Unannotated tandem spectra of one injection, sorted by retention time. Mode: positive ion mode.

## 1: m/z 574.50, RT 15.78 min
{"mz_array": [464.2830, 465.2880, 482.2950, 500.3052, 466.2863, 542.1956, 517.3301, 483.1219, 483.2982, 339.2708, 499.3192, 501.3112, 543.1948, 560.2079, 518.3311, 467.2855, 484.1251, 558.2034, 561.3251, 208.0654, 484.2896, 126.0231, 321.2599, 502.3094, 201.1632, 561.1973, 428.1620, 563.3384],
 "intensity_array": [1000, 375, 227, 139, 123, 122, 121, 95, 81, 64, 58, 53, 45, 42, 41, 33, 33, 33, 29, 29, 28, 24, 22, 22, 21, 18, 18, 17]}

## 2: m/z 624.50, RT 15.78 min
{"mz_array": [520.2498, 538.2639, 597.2896, 618.2216, 521.2530, 616.1714, 502.2368, 610.1880, 504.2779, 522.2522, 539.2627, 611.1882, 355.0712, 486.2628, 598.2928, 619.2197, 617.1785, 620.2165, 612.1880, 542.2098, 599.2886, 464.2826, 602.2426, 484.1191, 605.3312, 503.2372, 601.1841, 601.3088],
 "intensity_array": [1000, 487, 483, 469, 358, 348, 329, 292, 289, 271, 230, 195, 190, 190, 173, 166, 156, 156, 152, 141, 140, 136, 133, 121, 104, 103, 102, 96]}

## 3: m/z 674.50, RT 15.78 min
{"mz_array": [558.2040, 576.2158, 542.2289, 560.1970, 559.2072, 662.1742, 659.2940, 661.2546, 465.3016, 656.1713, 443.3237, 618.2232, 667.3193, 520.2485, 652.3458, 664.1708, 653.2143, 668.4371, 337.2341, 429.0826, 543.2407, 654.3983, 652.2091, 544.2296, 660.2750, 301.1566, 669.3021, 341.0154],
 "intensity_array": [1000, 368, 360, 283, 260, 255, 232, 227, 190, 179, 172, 157, 148, 140, 140, 133, 130, 129, 122, 121, 119, 118, 110, 110, 108, 107, 107, 106]}

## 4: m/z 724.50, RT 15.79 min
{"mz_array": [710.3915, 713.3046, 701.3634, 705.4081, 720.4026, 703.3938, 706.3898, 707.4160, 702.3802, 701.5710, 409.1573, 721.3587, 437.2014, 562.3918, 722.3749, 715.2501, 694.1425, 711.4598, 703.3276, 581.4061, 716.2546, 184.0744, 715.3096, 717.4042, 717.2122, 712.4469, 709.3865, 722.4554],
 "intensity_array": [1000, 747, 697, 665, 549, 466, 443, 433, 421, 397, 396, 393, 393, 386, 381, 368, 362, 356, 343, 342, 335, 334, 323, 323, 313, 300, 299, 292]}

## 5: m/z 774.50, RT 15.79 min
{"mz_array": [437.1919, 763.3923, 764.3716, 752.0789, 768.0610, 694.1331, 770.0564, 771.4039, 678.1561, 772.5458, 754.0739, 769.3136, 765.3987, 759.3618, 756.4424, 753.1069, 453.1674, 761.2482, 604.4330, 558.2059, 768.4918, 770.4918, 756.0801, 184.0727, 768.4019, 767.5195, 750.4266, 751.4095],
 "intensity_array": [1000, 866, 753, 664, 652, 588, 529, 472, 452, 436, 422, 417, 377, 375, 365, 363, 356, 330, 318, 306, 274, 273, 272, 264, 263, 262, 261, 261]}

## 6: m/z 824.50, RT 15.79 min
{"mz_array": [453.1686, 694.1290, 820.4917, 818.4174, 816.5723, 806.5592, 802.4148, 812.5333, 801.4449, 802.3446, 812.0207, 819.4120, 678.1572, 437.1901, 806.1787, 815.5679, 817.4430, 807.5747, 809.4308, 819.2984, 696.1395, 793.0009, 813.4062, 803.2534, 558.2201, 184.0718, 818.1617, 803.4264],
 "intensity_array": [1000, 816, 592, 591, 590, 481, 396, 386, 385, 371, 352, 343, 323, 302, 302, 294, 283, 282, 282, 260, 259, 254, 247, 245, 243, 241, 234, 234]}

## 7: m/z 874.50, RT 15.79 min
{"mz_array": [453.1626, 582.1724, 860.5832, 867.4304, 871.6218, 454.1685, 856.5474, 860.2553, 857.3104, 860.9911, 871.4578, 857.9320, 859.9639, 862.9592, 869.9900, 862.5144, 694.1220, 858.4340, 437.2050, 656.1799, 869.4387, 583.1831, 604.5211, 579.5561, 871.3166, 869.7158, 857.4575, 863.2385],
 "intensity_array": [1000, 425, 386, 349, 317, 302, 286, 286, 268, 250, 243, 242, 242, 233, 233, 232, 226, 224, 223, 219, 215, 214, 195, 191, 190, 180, 178, 178]}

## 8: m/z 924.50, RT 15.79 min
{"mz_array": [597.2829, 464.2817, 907.6783, 453.1655, 912.9731, 908.4387, 598.1498, 913.4177, 903.4545, 903.5768, 618.2169, 905.6140, 902.4891, 919.5472, 900.5643, 908.0702, 904.8993, 902.7666, 881.9216, 598.2811, 916.4528, 910.4652, 694.1207, 912.2198, 695.1208, 905.9390, 905.3849, 754.0697],
 "intensity_array": [1000, 492, 444, 442, 432, 431, 425, 355, 354, 343, 337, 332, 329, 320, 317, 304, 303, 302, 301, 300, 293, 292, 290, 279, 256, 255, 254, 253]}

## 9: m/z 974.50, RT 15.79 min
{"mz_array": [464.2759, 970.6107, 694.1245, 965.5508, 618.2197, 678.1465, 558.2026, 482.2927, 598.1523, 966.5502, 964.5587, 968.3384, 963.9507, 754.0917, 416.2114, 953.4821, 961.6660, 956.7904, 768.0752, 954.4286, 971.5709, 963.5601, 465.2810, 887.9613, 961.9143, 542.1920],
 "intensity_array": [1000, 415, 397, 396, 358, 349, 325, 323, 311, 301, 291, 290, 281, 276, 273, 269, 268, 267, 260, 248, 240, 239, 239, 230, 219, 211]}

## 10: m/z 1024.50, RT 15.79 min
{"mz_array": [598.1666, 416.2146, 1000.5982, 1019.9493, 694.1334, 398.2082, 1020.0840, 1001.8815, 1012.8551, 1001.5962, 1010.5394, 1005.8936, 1018.0677, 1018.5659, 1008.3181, 1002.5292, 1020.3890, 1007.4138, 1014.3801, 538.2570, 1015.7466, 558.1978, 1000.3971, 1021.6299, 1019.3464, 1010.3820, 1005.0615, 1005.2112],
 "intensity_array": [1000, 561, 538, 473, 448, 432, 415, 412, 391, 387, 368, 319, 311, 301, 298, 295, 288, 274, 274, 268, 265, 264, 263, 252, 252, 251, 251, 251]}

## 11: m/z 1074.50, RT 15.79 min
{"mz_array": [1051.8202, 1055.5267, 1072.3265, 999.5939, 464.2841, 1070.6658, 1056.9662, 416.2170, 1071.5601, 1064.6344, 1063.5540, 597.2875, 1061.5557, 1070.0142, 1058.3126, 1067.8347, 520.2572, 1060.8700, 1066.1593, 1065.5872, 1060.4224, 1052.3944, 1000.6266, 1068.2870, 1060.7029, 1054.5166, 1050.3796, 1067.5753],
 "intensity_array": [1000, 996, 883, 734, 708, 651, 563, 552, 548, 547, 545, 532, 504, 503, 503, 501, 484, 460, 459, 459, 458, 439, 427, 417, 416, 415, 414, 398]}

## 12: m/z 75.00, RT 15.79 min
{"mz_array": [59.0488, 69.0431, 53.0023, 60.0801, 70.0605, 61.0339, 55.0496, 53.0375, 70.0435, 51.0226, 60.0410, 60.0532, 72.0794, 69.0685, 50.0157],
 "intensity_array": [1000, 227, 117, 106, 93, 72, 64, 63, 41, 35, 30, 29, 16, 15, 13]}

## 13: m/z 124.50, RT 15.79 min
{"mz_array": [118.0844, 58.0639, 65.0369, 121.0268, 73.0646, 77.0368, 59.0704, 91.0525, 59.0487, 114.0915, 72.0797, 109.0776, 81.0664, 119.0859, 120.0764, 108.0760, 92.0497, 84.0433, 122.0942, 78.0390, 94.0610, 109.0098, 93.0552, 82.0677, 107.0740, 116.0664, 79.0528, 57.0662],
 "intensity_array": [1000, 601, 190, 173, 172, 171, 164, 160, 158, 157, 155, 119, 109, 107, 102, 96, 82, 78, 75, 72, 69, 67, 61, 51, 48, 46, 44, 44]}

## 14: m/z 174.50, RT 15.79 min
{"mz_array": [158.1514, 149.0207, 162.1101, 135.0437, 135.1008, 161.0953, 93.0681, 163.1203, 102.0882, 146.0782, 163.0399, 156.0865, 170.0974, 91.0516, 133.0629, 73.0637, 81.0698, 79.0542, 153.0833, 153.1325, 158.0906, 129.0630, 118.0636, 172.1038, 123.1166, 171.0880, 150.0234, 164.1419],
 "intensity_array": [1000, 864, 473, 388, 310, 304, 302, 289, 250, 240, 238, 227, 226, 223, 214, 205, 198, 178, 173, 172, 168, 166, 159, 156, 156, 156, 155, 152]}

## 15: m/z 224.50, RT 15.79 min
{"mz_array": [151.1114, 149.0229, 205.1582, 214.2542, 211.1325, 159.0649, 95.0843, 155.1449, 220.1817, 165.0552, 93.0703, 91.0550, 137.1328, 79.0538, 212.1402, 219.1801, 165.1273, 210.1187, 177.1275, 55.0540, 81.0702, 217.1034, 158.0279, 119.0858, 131.1049, 206.1638, 145.1040, 177.0513],
 "intensity_array": [1000, 555, 480, 305, 267, 212, 194, 182, 142, 141, 134, 133, 116, 114, 103, 102, 100, 97, 96, 94, 94, 93, 91, 91, 89, 89, 87, 85]}

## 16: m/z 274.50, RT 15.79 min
{"mz_array": [149.0233, 256.2999, 106.0853, 150.0273, 205.0859, 227.1993, 88.0747, 57.0691, 261.2206, 147.1174, 81.0690, 256.2271, 257.3017, 121.0273, 95.0841, 270.2476, 67.0521, 270.2817, 121.0985, 207.1302, 133.1012, 243.2054, 165.1288, 109.1000, 123.0765, 71.0839, 237.1503, 193.1200],
 "intensity_array": [1000, 194, 132, 93, 84, 83, 60, 57, 46, 46, 45, 41, 40, 39, 39, 34, 31, 31, 30, 29, 28, 27, 26, 26, 26, 25, 24, 24]}

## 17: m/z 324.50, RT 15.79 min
{"mz_array": [279.2300, 280.2313, 297.2420, 310.2330, 307.2426, 295.2257, 277.2142, 312.3257, 173.1536, 249.1860, 313.2213, 261.2213, 296.2300, 314.3402, 308.2481, 133.1002, 243.2085, 285.1981, 171.1068, 95.0835, 305.2252, 301.1476, 121.1010, 315.2331, 267.1939, 307.1904, 309.2337, 81.0681],
 "intensity_array": [1000, 269, 246, 225, 195, 192, 144, 115, 88, 82, 81, 80, 79, 78, 68, 65, 65, 65, 63, 62, 60, 60, 59, 59, 55, 54, 54, 53]}

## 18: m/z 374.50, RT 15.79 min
{"mz_array": [370.2946, 353.2094, 371.2996, 85.0264, 358.2944, 354.2134, 311.2226, 351.1906, 372.3022, 355.2119, 149.0222, 105.0678, 299.2161, 144.1018, 191.1776, 367.2415, 359.2953, 365.1707, 355.0709, 361.2336, 203.0594, 343.2288, 369.2640, 275.1870, 209.1885, 121.1003, 266.9956, 135.1147],
 "intensity_array": [1000, 397, 317, 222, 127, 119, 85, 77, 77, 63, 58, 51, 35, 32, 31, 30, 29, 28, 28, 27, 26, 25, 24, 24, 23, 23, 23, 22]}

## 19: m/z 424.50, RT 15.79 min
{"mz_array": [119.0849, 415.2119, 135.0798, 416.2161, 407.2992, 281.1375, 120.0870, 417.2107, 157.1220, 409.1669, 401.1787, 257.0754, 408.3027, 215.1653, 414.2136, 391.2701, 387.1796, 409.2845, 107.0849, 413.2961, 420.2900, 414.2981, 405.2058, 147.0662, 402.2538, 105.0696, 419.2241, 405.2901],
 "intensity_array": [1000, 693, 295, 256, 220, 135, 127, 91, 88, 87, 55, 51, 50, 47, 47, 44, 43, 42, 40, 37, 35, 35, 33, 33, 33, 32, 32, 31]}

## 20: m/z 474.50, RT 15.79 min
{"mz_array": [464.2851, 453.1695, 465.2884, 468.3102, 454.1742, 184.0730, 455.1663, 466.2809, 339.2700, 469.3104, 201.1638, 126.0216, 429.3011, 341.0203, 283.2649, 208.0644, 321.2549, 445.1199, 429.0913, 440.3333, 463.2547, 461.2430, 119.0845, 467.2840, 215.1783, 472.3644, 147.1176, 161.1320],
 "intensity_array": [1000, 871, 419, 363, 299, 197, 163, 144, 132, 86, 83, 81, 74, 69, 69, 69, 64, 63, 56, 52, 48, 44, 43, 41, 39, 39, 38, 37]}

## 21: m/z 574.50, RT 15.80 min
{"mz_array": [464.2789, 465.2841, 482.2904, 500.3037, 542.1885, 517.3281, 466.2828, 483.1172, 483.2948, 543.1919, 501.3063, 499.3203, 339.2657, 560.2014, 518.3321, 561.3145, 484.1205, 558.1913, 484.2880, 321.2573, 561.2081, 563.3262, 467.2817, 126.0195, 208.0620, 427.1475, 502.2969, 175.1458],
 "intensity_array": [1000, 533, 263, 184, 156, 152, 136, 115, 83, 65, 63, 63, 54, 52, 51, 36, 33, 33, 31, 29, 26, 25, 24, 22, 21, 19, 18, 18]}

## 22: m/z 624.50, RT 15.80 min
{"mz_array": [520.2489, 538.2607, 618.2202, 616.1716, 502.2356, 521.2510, 504.2756, 610.1821, 619.2203, 522.2495, 539.2585, 355.0707, 611.1868, 464.2809, 486.2639, 542.2129, 617.1664, 503.2398, 612.1840, 484.1206, 597.2935, 620.2075, 337.2383, 601.2975, 465.2817, 602.2438, 540.2591, 356.0690],
 "intensity_array": [1000, 523, 424, 341, 324, 313, 289, 250, 249, 193, 189, 188, 173, 171, 163, 150, 138, 133, 118, 116, 115, 111, 111, 104, 104, 103, 102, 98]}

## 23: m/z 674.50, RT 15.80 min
{"mz_array": [558.2021, 542.2252, 618.2071, 576.2159, 559.2015, 560.2053, 520.2491, 659.2738, 619.2186, 337.2327, 538.2624, 543.2307, 661.2642, 665.3641, 656.1663, 465.3016, 620.2167, 657.3582, 662.1693, 577.2201, 353.2104, 578.2098, 664.1666, 355.0768, 301.1534, 429.0822, 655.3264, 443.3182],
 "intensity_array": [1000, 421, 419, 415, 310, 307, 209, 209, 193, 179, 174, 167, 160, 158, 148, 138, 133, 125, 119, 117, 105, 104, 102, 100, 93, 88, 88, 87]}

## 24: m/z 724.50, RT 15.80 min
{"mz_array": [707.3995, 705.4144, 437.1895, 716.2463, 714.3182, 713.3184, 409.1648, 715.3178, 710.3793, 717.3572, 718.3391, 184.0728, 719.3575, 712.3113, 425.1424, 720.4222, 713.2818, 712.4246, 562.3883, 703.4030, 702.3834, 563.4057, 453.1706, 426.1385, 701.2181, 353.2075, 706.3839, 703.3438],
 "intensity_array": [1000, 901, 753, 750, 624, 594, 569, 537, 536, 511, 498, 447, 427, 421, 416, 396, 395, 369, 365, 365, 364, 363, 350, 339, 339, 338, 338, 336]}

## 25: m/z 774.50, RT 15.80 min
{"mz_array": [752.0875, 437.1952, 453.1672, 763.4068, 770.0581, 764.3821, 768.0633, 769.3129, 759.2326, 678.1592, 754.0978, 768.5114, 696.1349, 760.2211, 694.1227, 751.4190, 757.4333, 772.5474, 542.2249, 758.2350, 770.5327, 454.1729, 751.4695, 761.2258, 753.0806, 438.1996, 765.3894, 766.3926],
 "intensity_array": [1000, 947, 836, 663, 633, 629, 609, 598, 584, 512, 496, 436, 404, 401, 394, 387, 378, 370, 356, 324, 316, 312, 312, 301, 301, 289, 282, 282]}

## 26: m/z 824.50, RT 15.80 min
{"mz_array": [694.1520, 453.1623, 809.4255, 806.5789, 812.5330, 810.0211, 803.4618, 821.3469, 813.4911, 816.5771, 815.3925, 695.1422, 805.5236, 804.4686, 822.4971, 812.0310, 808.4518, 678.1581, 818.4280, 817.5618, 618.3000, 696.1271, 820.4868, 425.1412, 818.3746, 814.5296, 560.1899, 820.8848],
 "intensity_array": [1000, 829, 737, 694, 589, 544, 529, 506, 471, 460, 444, 437, 425, 412, 400, 399, 382, 377, 372, 370, 358, 355, 326, 310, 295, 294, 292, 265]}

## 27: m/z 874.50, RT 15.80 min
{"mz_array": [453.1714, 865.4733, 850.7856, 860.5540, 850.5844, 858.5691, 871.5402, 859.3857, 856.5463, 577.5103, 752.0850, 849.4645, 678.1390, 862.5877, 868.3845, 866.1953, 856.4141, 454.1660, 858.3975, 678.3909, 862.4806, 865.3572, 770.0458, 860.2944, 854.4633, 695.1343, 851.7710, 859.4966],
 "intensity_array": [1000, 646, 564, 554, 546, 534, 430, 429, 427, 427, 415, 394, 381, 369, 369, 367, 365, 356, 354, 352, 337, 336, 333, 322, 320, 318, 307, 307]}

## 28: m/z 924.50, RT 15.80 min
{"mz_array": [921.5194, 453.1624, 901.9441, 694.1233, 917.4764, 921.9846, 464.2822, 902.5617, 909.4661, 913.4496, 917.9072, 906.4873, 558.1976, 905.4710, 919.9454, 915.9312, 904.3856, 416.2142, 520.2357, 695.1318, 597.2964, 370.2903, 903.4923, 904.6303, 916.4274, 902.4491, 918.9384, 908.2391],
 "intensity_array": [1000, 995, 942, 910, 857, 838, 827, 822, 783, 764, 764, 757, 652, 622, 602, 601, 598, 579, 576, 566, 561, 561, 552, 551, 530, 527, 511, 508]}

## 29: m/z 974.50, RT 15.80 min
{"mz_array": [464.2850, 967.5369, 482.3018, 959.8960, 969.5711, 694.1284, 965.5631, 963.5652, 972.3541, 966.8067, 558.2068, 416.2172, 970.7085, 969.9170, 961.8992, 967.3760, 826.0233, 970.1454, 962.9814, 962.8444, 965.5146, 960.9141, 960.5901, 958.0182, 465.2897],
 "intensity_array": [1000, 540, 491, 448, 422, 357, 342, 323, 313, 292, 291, 276, 273, 246, 244, 233, 216, 214, 214, 204, 195, 195, 195, 195, 190]}

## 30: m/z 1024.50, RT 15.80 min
{"mz_array": [598.1542, 1009.5730, 1001.6151, 1000.6046, 558.2014, 694.1263, 416.2109, 1002.5432, 1017.8583, 702.3327, 1009.4385, 1008.4693, 465.2849, 1016.0989, 1022.8254, 1015.4224, 1019.8212, 1013.5931, 1006.9984, 599.1565, 1018.2759, 1006.2165, 1012.2492, 696.1196, 1022.5185, 1016.9125, 1013.4627, 1020.6445],
 "intensity_array": [1000, 482, 480, 449, 439, 407, 393, 382, 353, 344, 334, 315, 307, 296, 277, 276, 275, 275, 265, 258, 256, 256, 254, 252, 248, 237, 236, 236]}

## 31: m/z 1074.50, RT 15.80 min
{"mz_array": [464.2773, 1070.3131, 999.5921, 1064.9338, 1051.5179, 1056.1636, 416.2121, 1065.6622, 576.2023, 1064.0444, 1060.4669, 1053.8270, 1070.6432, 1071.6001, 1055.0579, 1047.6509, 1072.5581, 1054.5056, 1052.5562, 597.2826, 482.2859, 1056.5443, 1072.1970, 1069.4769, 558.2023, 1057.6062, 1051.7980, 678.1594],
 "intensity_array": [1000, 943, 914, 848, 751, 701, 696, 640, 625, 590, 587, 584, 567, 567, 561, 559, 546, 541, 537, 532, 524, 519, 518, 518, 513, 495, 493, 488]}

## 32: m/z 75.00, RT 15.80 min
{"mz_array": [59.0486, 69.0438, 60.0495, 53.0007, 61.0298, 60.0788, 65.0316, 70.0670, 72.0777, 53.0362, 56.0488, 72.0423, 73.0654, 55.0517, 52.0234, 51.0198, 58.9915, 54.0379, 67.0545],
 "intensity_array": [1000, 154, 152, 135, 103, 82, 64, 48, 45, 39, 32, 31, 27, 23, 23, 22, 17, 15, 13]}

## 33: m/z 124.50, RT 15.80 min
{"mz_array": [118.0838, 58.0640, 59.0485, 59.0707, 122.0932, 65.0375, 121.0279, 93.0601, 72.0790, 109.0106, 114.0921, 55.0528, 121.0763, 91.0541, 73.0629, 77.0383, 109.0780, 108.0791, 93.0331, 67.0519, 115.0551, 119.0851, 100.0768, 107.0783, 88.0715, 84.0435, 120.0807, 110.0072],
 "intensity_array": [1000, 683, 339, 326, 216, 196, 168, 153, 139, 137, 131, 118, 115, 111, 108, 107, 88, 88, 81, 77, 74, 69, 69, 65, 59, 58, 58, 55]}

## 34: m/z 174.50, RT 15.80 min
{"mz_array": [158.1520, 149.0221, 135.0390, 162.1127, 135.1036, 105.0700, 163.0369, 131.0839, 91.0547, 89.0605, 73.0645, 105.0346, 128.0583, 170.0928, 156.0829, 133.0617, 55.0539, 93.0631, 147.0928, 97.9673, 163.1160, 107.0461, 159.1685, 153.1314, 161.1297, 171.0948, 84.0796, 59.0491],
 "intensity_array": [1000, 720, 525, 421, 325, 286, 284, 280, 270, 264, 264, 258, 236, 234, 224, 223, 223, 222, 218, 213, 211, 208, 208, 205, 191, 189, 178, 177]}

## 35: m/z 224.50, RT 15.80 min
{"mz_array": [151.1131, 205.1594, 149.0238, 211.1356, 159.0656, 93.0701, 220.1854, 214.2523, 155.1422, 91.0547, 145.1026, 133.1020, 158.0273, 165.0567, 81.0701, 219.1740, 129.0713, 95.0855, 79.0551, 119.0860, 195.1296, 77.0379, 217.1038, 212.1378, 117.0692, 147.1188, 150.0231, 222.1124],
 "intensity_array": [1000, 562, 491, 435, 184, 176, 173, 169, 146, 142, 137, 133, 130, 128, 127, 122, 121, 119, 113, 113, 110, 108, 106, 103, 96, 94, 94, 92]}

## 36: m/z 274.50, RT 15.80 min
{"mz_array": [149.0223, 256.2993, 106.0853, 150.0248, 227.1994, 205.0848, 88.0742, 270.2426, 193.1206, 57.0690, 95.0845, 81.0688, 121.0269, 261.2198, 256.2261, 69.0689, 147.1158, 269.2527, 249.1863, 135.0786, 257.2060, 179.1415, 159.1171, 123.1145, 119.0819, 237.1468, 270.2769, 171.1147],
 "intensity_array": [1000, 190, 167, 130, 115, 79, 77, 50, 49, 46, 40, 37, 36, 36, 36, 35, 32, 31, 29, 28, 28, 28, 27, 27, 27, 26, 26, 26]}

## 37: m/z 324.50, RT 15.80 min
{"mz_array": [279.2329, 297.2413, 280.2356, 295.2286, 307.2506, 312.3299, 261.2287, 310.2374, 314.3426, 313.2222, 133.0993, 249.1898, 95.0859, 81.0705, 277.2168, 273.1891, 123.1169, 243.1383, 317.1184, 121.1012, 321.2453, 283.1837, 296.2309, 281.2426, 293.2143, 243.2158, 171.1054, 298.2497],
 "intensity_array": [1000, 245, 221, 156, 142, 142, 123, 118, 117, 100, 92, 89, 75, 73, 70, 67, 64, 63, 60, 56, 55, 55, 55, 54, 53, 51, 51, 50]}

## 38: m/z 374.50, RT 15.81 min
{"mz_array": [370.2952, 353.2087, 371.2981, 85.0269, 354.2094, 358.2930, 311.2209, 355.2108, 149.0237, 372.3040, 351.1917, 105.0675, 355.0678, 365.2723, 343.2471, 365.1630, 203.0614, 121.0999, 352.2595, 144.1031, 369.1427, 363.2416, 371.1017, 129.0597, 337.2349, 356.2036, 135.1147, 267.0036],
 "intensity_array": [1000, 411, 325, 205, 128, 94, 89, 79, 67, 66, 63, 41, 39, 38, 35, 33, 32, 31, 31, 29, 27, 26, 25, 25, 24, 23, 23, 23]}

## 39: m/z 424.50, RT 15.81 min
{"mz_array": [119.0846, 415.2104, 416.2164, 135.0798, 407.2986, 120.0877, 409.1685, 281.1369, 157.1217, 408.3015, 417.2131, 419.2188, 295.1138, 414.3039, 421.2367, 410.1736, 405.2047, 409.2616, 387.1818, 147.0656, 413.2386, 107.0828, 129.0527, 136.0819, 418.2990, 397.2724, 257.0708, 388.2168],
 "intensity_array": [1000, 683, 270, 260, 202, 162, 113, 104, 103, 75, 72, 69, 56, 52, 48, 47, 44, 44, 43, 43, 42, 41, 39, 37, 36, 35, 35, 34]}

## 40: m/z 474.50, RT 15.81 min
{"mz_array": [464.2843, 453.1693, 465.2880, 454.1718, 468.3089, 455.1675, 469.3120, 339.2686, 466.2875, 184.0731, 440.3272, 445.1206, 467.2852, 126.0218, 341.0172, 201.1629, 429.2979, 463.2410, 283.2637, 461.2355, 208.0644, 459.2030, 321.2563, 429.0898, 441.3302, 471.2533, 215.1770, 457.2755],
 "intensity_array": [1000, 831, 436, 388, 351, 175, 146, 142, 140, 139, 94, 88, 82, 80, 65, 64, 60, 58, 56, 54, 47, 46, 45, 43, 42, 41, 40, 39]}

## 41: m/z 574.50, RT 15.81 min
{"mz_array": [464.2805, 465.2856, 482.2935, 500.3051, 542.1917, 466.2818, 517.3289, 483.1190, 483.2959, 499.3179, 339.2666, 543.1968, 501.3072, 518.3351, 560.2055, 484.1192, 558.1993, 561.3167, 484.2974, 561.2108, 467.2848, 126.0210, 321.2543, 563.3226, 208.0621, 427.1531, 428.1577, 201.1627],
 "intensity_array": [1000, 426, 252, 165, 148, 136, 136, 123, 77, 69, 63, 62, 59, 55, 53, 37, 32, 32, 30, 25, 23, 22, 21, 21, 21, 20, 20, 20]}

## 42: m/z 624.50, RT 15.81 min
{"mz_array": [520.2483, 538.2604, 618.2167, 616.1673, 521.2501, 504.2673, 610.1846, 502.2377, 522.2486, 612.1753, 611.1874, 542.2010, 617.1694, 539.2594, 486.2610, 619.2230, 597.2859, 464.2805, 620.2113, 337.2348, 465.2814, 355.0696, 503.2426, 484.1241, 540.2645, 602.2428, 505.2813, 607.3583],
 "intensity_array": [1000, 516, 475, 433, 384, 319, 288, 287, 273, 244, 203, 188, 187, 184, 181, 177, 154, 151, 129, 121, 121, 111, 111, 107, 107, 106, 92, 92]}

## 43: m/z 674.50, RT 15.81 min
{"mz_array": [558.2066, 559.2145, 542.2347, 576.2129, 560.2122, 618.2206, 659.2700, 561.2077, 337.2349, 465.3038, 662.1874, 661.2537, 520.2446, 543.2353, 429.0912, 577.2045, 443.3223, 654.3757, 664.1724, 651.3444, 657.3757, 659.3229, 662.2552, 538.2656, 657.3312, 661.4063, 667.1870, 656.1591],
 "intensity_array": [1000, 454, 453, 399, 261, 237, 180, 168, 156, 155, 153, 151, 141, 131, 128, 125, 124, 110, 107, 106, 106, 104, 102, 98, 97, 95, 93, 92]}

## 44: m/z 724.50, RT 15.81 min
{"mz_array": [713.2932, 562.3747, 705.4239, 710.4651, 700.1320, 711.4547, 409.1624, 712.4374, 716.3760, 718.3698, 694.1192, 425.1258, 705.3536, 437.1898, 184.0699, 383.3391, 708.3864, 707.4908, 716.2101, 717.3938, 707.3846, 710.3492, 706.4111, 702.4284, 706.2361, 697.2250, 631.4216, 714.2961],
 "intensity_array": [1000, 933, 894, 809, 704, 694, 691, 674, 662, 660, 635, 625, 622, 610, 551, 548, 522, 521, 509, 492, 489, 489, 455, 451, 437, 436, 428, 424]}

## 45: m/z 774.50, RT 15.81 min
{"mz_array": [437.1930, 453.1637, 694.1375, 758.2365, 768.0543, 765.3871, 751.4067, 754.0803, 750.4330, 759.3934, 752.0855, 753.0975, 760.2248, 542.2220, 757.3329, 763.3743, 769.3055, 678.1633, 604.4362, 772.5555, 752.5046, 770.0494, 756.3957, 753.2940, 769.5114, 764.3453, 758.4268, 730.3082],
 "intensity_array": [1000, 813, 780, 776, 768, 763, 691, 682, 681, 617, 601, 574, 551, 512, 497, 462, 450, 448, 446, 436, 431, 423, 419, 417, 410, 410, 406, 398]}

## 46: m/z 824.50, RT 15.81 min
{"mz_array": [694.1262, 816.5631, 453.1667, 813.4260, 806.5513, 802.4064, 820.5322, 558.2083, 812.0233, 805.2039, 819.4391, 808.2219, 818.4267, 678.1438, 815.5615, 696.1304, 542.2193, 817.5737, 814.4232, 821.5398, 807.6464, 814.5555, 822.7803, 809.3613, 810.0358, 812.5396, 803.3365, 801.4390],
 "intensity_array": [1000, 836, 686, 665, 615, 593, 569, 566, 549, 544, 519, 494, 484, 456, 431, 430, 422, 417, 397, 386, 381, 367, 366, 365, 365, 351, 329, 328]}

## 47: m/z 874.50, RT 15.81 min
{"mz_array": [453.1651, 858.5558, 870.6937, 868.9391, 861.5681, 870.3663, 869.2720, 868.4899, 862.4553, 868.4046, 854.0093, 860.4391, 852.7561, 738.1123, 854.7929, 856.5429, 852.4274, 856.3679, 860.0499, 850.4822, 694.1249, 583.2060, 437.1867, 835.4103, 582.1761, 859.4878, 872.4753, 859.4286],
 "intensity_array": [1000, 570, 542, 511, 508, 466, 421, 419, 390, 389, 387, 387, 372, 361, 359, 358, 356, 344, 343, 342, 337, 334, 332, 323, 308, 301, 300, 300]}

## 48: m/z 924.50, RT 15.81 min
{"mz_array": [909.4460, 597.2821, 906.8606, 464.2799, 694.1420, 913.4548, 904.3876, 917.9210, 916.3869, 918.9794, 922.0173, 901.9680, 920.5920, 416.2189, 920.9434, 912.4232, 618.2010, 911.4785, 901.4634, 905.1283, 904.6151, 900.9557, 453.1711, 843.9835, 370.2891, 915.5660, 598.1661, 900.5012],
 "intensity_array": [1000, 998, 956, 797, 797, 751, 749, 733, 707, 682, 663, 658, 643, 617, 594, 592, 563, 547, 543, 543, 541, 540, 530, 523, 522, 503, 499, 498]}

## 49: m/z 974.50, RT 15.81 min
{"mz_array": [464.2838, 972.1201, 967.4169, 964.5303, 465.2866, 558.2043, 959.8975, 969.5853, 968.4847, 970.6000, 966.5953, 694.1284, 965.4908, 678.1561, 482.2876, 957.8874, 957.4373, 582.1760, 957.2938, 955.3679, 416.2184, 965.3981, 947.9819, 830.0229, 964.7697, 960.1623, 959.4326, 958.0237],
 "intensity_array": [1000, 703, 612, 544, 517, 511, 489, 477, 432, 420, 407, 391, 378, 376, 367, 361, 360, 336, 332, 332, 322, 321, 319, 309, 307, 305, 305, 305]}

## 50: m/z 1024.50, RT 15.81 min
{"mz_array": [598.1585, 1013.5486, 1001.6181, 1012.7650, 694.1223, 464.2820, 538.2633, 1000.9006, 1003.6558, 416.2162, 1020.3484, 1009.5401, 1019.8753, 599.1617, 1011.5484, 1002.9888, 1005.4924, 1001.1835, 1016.3753, 702.3290, 1010.5768, 1006.1411, 1008.5363, 1014.2220, 1002.6080, 1014.6256, 1019.5687],
 "intensity_array": [1000, 955, 950, 916, 790, 743, 742, 728, 725, 717, 692, 689, 653, 641, 568, 564, 564, 562, 547, 523, 508, 507, 505, 487, 486, 485, 468]}

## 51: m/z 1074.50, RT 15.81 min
{"mz_array": [464.2815, 1059.5095, 999.5965, 1065.5234, 1062.3667, 981.5930, 1064.9674, 1066.2120, 1000.6218, 538.2531, 694.1213, 1027.8335, 1072.6488, 1064.6063, 558.1985, 1068.6375, 520.2407, 416.2244, 684.3395, 500.2974, 1068.9996, 1062.7628, 1058.5448, 1054.5582, 1053.7965, 678.1530, 556.2763, 1070.6825],
 "intensity_array": [1000, 896, 834, 685, 641, 635, 582, 582, 549, 541, 506, 495, 489, 469, 468, 466, 450, 440, 437, 428, 427, 427, 425, 408, 406, 403, 394, 390]}

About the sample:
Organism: Homo sapiens
Instrument: TripleTOF 5600+
Study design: Serum metabolomics of patients with non-alcoholic steatohepatitis (NASH) and patients with hepatocellular carcinoma arising on a NASH background (NASH-HCC). The study looks for metabolites and pathways that separate the two groups.
Clinical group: NASH with hepatocellular carcinoma
Method: SWATH positive mode
Material: serum
Project: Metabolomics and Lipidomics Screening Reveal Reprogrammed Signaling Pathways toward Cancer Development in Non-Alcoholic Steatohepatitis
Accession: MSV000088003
